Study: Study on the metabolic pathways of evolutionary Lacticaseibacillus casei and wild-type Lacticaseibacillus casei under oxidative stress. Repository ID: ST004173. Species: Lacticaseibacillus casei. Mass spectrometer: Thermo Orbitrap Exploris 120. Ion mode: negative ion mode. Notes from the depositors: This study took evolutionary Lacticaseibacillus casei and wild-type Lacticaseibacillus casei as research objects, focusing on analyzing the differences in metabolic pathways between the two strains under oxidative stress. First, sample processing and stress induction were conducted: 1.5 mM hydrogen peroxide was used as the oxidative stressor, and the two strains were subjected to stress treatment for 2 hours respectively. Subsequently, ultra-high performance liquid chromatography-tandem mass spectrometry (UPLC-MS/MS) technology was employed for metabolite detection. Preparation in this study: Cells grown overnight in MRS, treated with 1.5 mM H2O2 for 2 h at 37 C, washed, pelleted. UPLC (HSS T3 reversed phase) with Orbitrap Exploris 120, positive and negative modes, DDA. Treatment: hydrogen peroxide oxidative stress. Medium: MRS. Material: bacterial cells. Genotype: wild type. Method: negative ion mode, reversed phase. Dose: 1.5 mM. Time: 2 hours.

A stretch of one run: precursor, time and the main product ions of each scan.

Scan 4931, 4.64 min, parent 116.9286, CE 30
116.929   100; 99.926   2; 73.030   1

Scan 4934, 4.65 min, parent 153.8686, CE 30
153.869   100; 112.040   1; 44.966   1; 41.998   1

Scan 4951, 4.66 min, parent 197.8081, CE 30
197.808   100; 162.839   73; 160.842   28

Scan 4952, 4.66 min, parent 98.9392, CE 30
98.939   100; 71.014   5; 55.019   6; 40.014   1

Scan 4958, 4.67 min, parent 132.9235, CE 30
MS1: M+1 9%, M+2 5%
132.923   34; 116.921   2; 115.921   100; 100.934   27; 89.024   2; 71.014   2

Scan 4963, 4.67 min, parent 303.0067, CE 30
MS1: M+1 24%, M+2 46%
303.007   100; 267.029   1; 226.884   1; 176.838   1; 162.842   1; 117.053   1;
79.957   1

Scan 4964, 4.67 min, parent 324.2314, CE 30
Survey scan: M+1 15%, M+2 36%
287.304   49; 174.892   52; 173.893   100; 86.024   51

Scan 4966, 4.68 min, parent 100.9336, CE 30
100.934   100; 73.029   1; 59.014   1

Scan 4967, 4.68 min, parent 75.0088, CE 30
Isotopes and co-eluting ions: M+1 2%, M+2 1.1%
75.009   100; 72.993   2; 47.014   1

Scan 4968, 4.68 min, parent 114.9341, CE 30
114.934   100; 99.926   1; 97.931   2; 71.014   1

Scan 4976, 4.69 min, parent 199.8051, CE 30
199.805   100; 164.836   48; 162.839   52; 156.103   1; 155.144   2; 155.108   1;
125.873   1; 99.926   1

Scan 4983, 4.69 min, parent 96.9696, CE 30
96.970   100; 78.959   85; 51.907   2

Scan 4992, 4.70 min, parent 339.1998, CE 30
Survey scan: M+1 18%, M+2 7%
339.200   100; 199.851   1; 146.939   1

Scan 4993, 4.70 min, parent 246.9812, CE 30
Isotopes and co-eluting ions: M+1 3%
246.981   100; 210.822   3; 169.120   1; 130.993   60; 126.166   2; 116.929   3

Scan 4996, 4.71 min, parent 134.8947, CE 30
134.895   100; 117.918   1

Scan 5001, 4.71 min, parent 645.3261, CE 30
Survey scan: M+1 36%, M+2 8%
645.326   100; 571.287   2; 554.280   2; 553.278   27; 389.084   1; 378.268   2;
315.049   1; 255.233   1; 223.001   1; 171.006   83; 152.996   32; 96.970   2;
78.959   16

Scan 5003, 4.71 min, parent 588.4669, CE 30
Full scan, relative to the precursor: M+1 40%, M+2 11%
588.467   100; 432.143   1; 331.687   1; 255.234   2

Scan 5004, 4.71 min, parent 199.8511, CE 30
199.851   61; 164.836   88; 162.839   100; 156.103   2; 155.144   4; 133.926   1;
99.926   2

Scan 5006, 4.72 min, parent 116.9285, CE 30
116.929   100; 99.926   2; 73.030   1

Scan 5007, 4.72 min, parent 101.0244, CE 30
101.024   100; 73.029   79

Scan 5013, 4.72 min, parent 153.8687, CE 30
153.869   100; 112.040   2; 109.029   1; 46.955   1

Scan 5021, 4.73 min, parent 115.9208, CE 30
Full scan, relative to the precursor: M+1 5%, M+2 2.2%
115.921   100; 99.926   6; 98.025   1; 74.025   1; 72.046   1

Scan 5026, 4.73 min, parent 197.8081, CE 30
197.808   100; 162.839   73; 160.842   27

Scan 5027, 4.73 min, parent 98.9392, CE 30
98.939   100; 71.014   2; 55.019   7; 41.003   1

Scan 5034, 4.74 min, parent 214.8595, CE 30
214.859   99; 197.857   100; 197.117   4; 116.929   29; 114.935   19; 81.084   4;
66.058   4; 59.014   62; 50.958   4

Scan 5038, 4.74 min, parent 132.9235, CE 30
132.923   35; 116.921   2; 115.921   100; 100.934   26; 71.014   2

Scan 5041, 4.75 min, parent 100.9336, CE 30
100.934   100; 73.029   1

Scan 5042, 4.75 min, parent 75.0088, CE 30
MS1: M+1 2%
75.009   100; 72.993   2; 47.014   1

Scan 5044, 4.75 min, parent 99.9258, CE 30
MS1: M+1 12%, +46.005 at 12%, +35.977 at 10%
99.926   100; 83.961   1; 83.931   2; 73.030   1; 41.998   1

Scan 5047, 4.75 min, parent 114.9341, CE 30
114.934   100; 99.926   1; 97.931   2; 71.014   1

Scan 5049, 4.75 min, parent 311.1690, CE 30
311.169   100; 293.211   5; 210.821   1; 200.851   2; 199.851   6; 160.054   1;
143.072   2; 87.961   1; 66.982   1

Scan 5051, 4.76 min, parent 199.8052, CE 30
199.805   100; 164.836   48; 162.839   51; 158.061   3; 155.144   2; 155.109   1;
99.926   1

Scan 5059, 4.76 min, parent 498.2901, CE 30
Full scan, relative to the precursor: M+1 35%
498.290   100; 308.317   1; 270.252   7; 269.249   6; 156.877   1; 140.860   1;
89.024   1; 88.869   1

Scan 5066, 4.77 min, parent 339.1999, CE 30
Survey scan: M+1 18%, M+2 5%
339.200   100; 199.851   1; 146.938   1; 119.908   1

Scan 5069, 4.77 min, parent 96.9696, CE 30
96.970   96; 88.111   2; 78.959   100; 69.899   3

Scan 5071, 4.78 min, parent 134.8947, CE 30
134.895   100; 117.918   1

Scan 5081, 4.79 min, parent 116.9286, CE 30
116.929   100; 99.926   2; 73.030   1

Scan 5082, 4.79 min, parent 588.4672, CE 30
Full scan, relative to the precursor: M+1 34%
588.467   100; 255.234   2; 65.386   5

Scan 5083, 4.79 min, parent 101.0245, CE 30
101.024   93; 73.030   100

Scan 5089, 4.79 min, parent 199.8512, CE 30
199.851   67; 164.836   91; 162.839   100; 158.060   1; 155.144   4; 99.926   4

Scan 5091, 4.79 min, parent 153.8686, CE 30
153.869   100; 112.040   1; 82.030   1

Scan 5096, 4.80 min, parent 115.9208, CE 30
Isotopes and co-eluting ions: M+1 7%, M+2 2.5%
115.921   100; 99.926   6; 98.025   1; 74.025   1

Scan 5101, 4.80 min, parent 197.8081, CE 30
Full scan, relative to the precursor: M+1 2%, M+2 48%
197.808   100; 162.839   69; 160.842   26

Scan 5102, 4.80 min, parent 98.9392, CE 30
98.939   100; 71.014   4; 57.942   1; 55.019   6

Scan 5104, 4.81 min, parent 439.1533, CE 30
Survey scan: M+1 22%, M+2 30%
375.163   100; 338.762   70; 216.260   31; 190.851   32; 152.996   37; 139.912   27;
107.102   29

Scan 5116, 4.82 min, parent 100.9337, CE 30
100.934   100; 73.030   1

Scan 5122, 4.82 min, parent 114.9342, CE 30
114.934   100; 99.926   1; 97.931   3

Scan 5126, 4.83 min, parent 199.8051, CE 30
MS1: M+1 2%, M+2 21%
199.805   100; 164.836   48; 162.839   53; 156.103   1; 155.144   2; 125.874   1;
99.926   2

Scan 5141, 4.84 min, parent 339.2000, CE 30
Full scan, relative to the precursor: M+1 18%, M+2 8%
339.200   100; 301.978   1; 224.129   1; 199.851   2; 146.939   1

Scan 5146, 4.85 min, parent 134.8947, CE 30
134.895   100; 117.918   1

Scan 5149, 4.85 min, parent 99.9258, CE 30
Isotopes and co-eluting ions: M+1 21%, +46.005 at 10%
99.926   100; 83.931   1; 73.029   1; 70.041   1; 41.999   1

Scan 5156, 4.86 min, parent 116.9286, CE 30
116.929   100; 99.926   2; 73.030   1

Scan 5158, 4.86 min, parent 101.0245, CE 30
101.024   100; 73.029   71

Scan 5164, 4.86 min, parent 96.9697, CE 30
96.970   100; 78.959   91; 44.998   2

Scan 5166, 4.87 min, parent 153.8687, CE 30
153.869   100; 112.041   1; 109.029   1; 82.030   1

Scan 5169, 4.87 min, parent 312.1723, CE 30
312.173   100; 294.217   9; 293.213   9; 275.202   2; 211.134   1; 200.858   3;
199.851   2; 197.155   1; 164.839   2; 162.843   1; 157.087   3; 144.923   6;
100.934   16; 76.937   1

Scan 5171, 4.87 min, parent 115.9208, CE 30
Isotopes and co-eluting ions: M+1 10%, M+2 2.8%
115.921   100; 99.926   5; 98.025   1

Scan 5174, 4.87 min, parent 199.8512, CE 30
199.851   89; 164.836   94; 162.839   100; 156.102   1; 155.144   4; 99.926   6;
67.001   1

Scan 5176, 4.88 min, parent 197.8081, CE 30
197.808   100; 162.839   73; 160.842   27

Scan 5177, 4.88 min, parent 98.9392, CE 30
98.939   100; 71.014   3; 55.019   6

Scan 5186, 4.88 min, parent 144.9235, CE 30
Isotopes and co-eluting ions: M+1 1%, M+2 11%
144.924   1; 116.928   1; 115.921   1; 101.934   2; 100.934   100

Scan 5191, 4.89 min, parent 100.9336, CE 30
100.934   100; 73.029   1

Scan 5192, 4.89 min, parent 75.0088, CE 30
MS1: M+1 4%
75.009   100; 72.993   2; 47.014   1

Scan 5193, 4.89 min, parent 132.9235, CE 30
132.923   35; 116.921   2; 115.921   100; 100.934   25

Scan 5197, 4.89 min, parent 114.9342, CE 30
114.934   100; 99.926   2; 97.931   2

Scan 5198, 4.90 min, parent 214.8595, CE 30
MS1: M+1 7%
214.859   86; 197.857   100; 116.929   24; 114.934   20; 59.014   45

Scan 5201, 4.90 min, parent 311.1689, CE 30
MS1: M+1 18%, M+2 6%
311.169   100; 293.213   3; 275.201   1; 267.197   1; 199.851   1; 157.087   1

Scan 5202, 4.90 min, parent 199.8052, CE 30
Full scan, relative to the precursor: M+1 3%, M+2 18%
199.805   100; 173.163   1; 164.836   50; 162.839   56; 155.144   1; 148.987   1;
99.926   4

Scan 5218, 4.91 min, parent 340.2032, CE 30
340.203   100; 304.756   2; 226.952   2; 206.874   5; 200.851   2; 183.013   2;
162.884   5; 146.937   2; 146.924   13; 130.940   2; 116.928   4; 102.933   6;
80.965   2; 62.898   2

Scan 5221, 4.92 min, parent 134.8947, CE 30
134.895   100; 117.918   1

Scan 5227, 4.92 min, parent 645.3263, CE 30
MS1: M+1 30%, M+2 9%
645.326   100; 571.292   2; 554.283   2; 553.278   28; 389.085   1; 379.269   1;
378.269   3; 315.049   1; 255.233   1; 171.006   87; 152.996   36; 96.970   3;
78.959   18

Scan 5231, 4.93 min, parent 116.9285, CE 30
116.929   100; 99.926   2; 73.030   1

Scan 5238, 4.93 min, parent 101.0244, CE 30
101.024   100; 73.030   91

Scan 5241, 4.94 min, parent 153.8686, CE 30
153.869   100; 112.041   1; 109.030   1; 82.030   1

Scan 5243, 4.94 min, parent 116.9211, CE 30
99.926   100; 73.030   33

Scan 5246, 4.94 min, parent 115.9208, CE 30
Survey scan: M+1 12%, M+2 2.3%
115.921   100; 99.926   5

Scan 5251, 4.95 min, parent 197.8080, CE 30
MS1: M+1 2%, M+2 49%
197.808   100; 162.839   73; 160.842   27

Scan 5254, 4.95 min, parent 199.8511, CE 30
199.851   81; 164.836   90; 162.839   100; 156.103   3; 155.145   2; 99.926   5

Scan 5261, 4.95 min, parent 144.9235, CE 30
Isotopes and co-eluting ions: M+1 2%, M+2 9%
144.923   1; 116.929   1; 115.921   1; 101.934   2; 100.934   100

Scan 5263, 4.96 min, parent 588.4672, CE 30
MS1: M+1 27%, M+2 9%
588.467   100; 333.212   1; 255.233   2; 216.854   1

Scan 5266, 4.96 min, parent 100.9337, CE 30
100.934   100; 73.029   1

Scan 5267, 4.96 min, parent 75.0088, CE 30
75.009   100; 72.993   2; 47.014   1

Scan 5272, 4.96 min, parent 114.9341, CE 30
114.934   100; 99.926   1; 97.931   2

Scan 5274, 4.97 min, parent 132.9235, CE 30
132.923   32; 116.921   2; 115.921   100; 100.934   24; 71.014   1

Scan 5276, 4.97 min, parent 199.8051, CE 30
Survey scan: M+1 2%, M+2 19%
199.805   100; 164.836   50; 162.839   52; 156.103   1; 155.144   1; 99.926   3

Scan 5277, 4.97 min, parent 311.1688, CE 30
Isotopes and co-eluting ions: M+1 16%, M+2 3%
311.169   100; 293.213   3; 275.203   1; 199.851   1

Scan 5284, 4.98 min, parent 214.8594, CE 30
214.859   94; 197.857   100; 116.929   20; 114.934   17; 102.934   3; 60.034   3;
59.014   30

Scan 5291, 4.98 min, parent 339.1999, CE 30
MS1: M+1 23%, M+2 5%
339.200   100; 238.835   1; 200.851   1; 199.851   3; 146.938   1

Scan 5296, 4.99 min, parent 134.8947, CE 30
135.031   1; 134.922   1; 134.916   1; 134.895   100; 134.868   3; 134.047   1

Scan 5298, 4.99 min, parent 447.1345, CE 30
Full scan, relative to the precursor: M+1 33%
447.134   100; 226.957   1; 62.086   1

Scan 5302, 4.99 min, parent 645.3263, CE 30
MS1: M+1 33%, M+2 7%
645.326   100; 571.287   2; 554.285   1; 553.278   27; 378.268   4; 315.049   1;
308.750   1; 255.233   1; 223.003   1; 171.006   89; 152.996   32; 96.970   3;
78.959   18
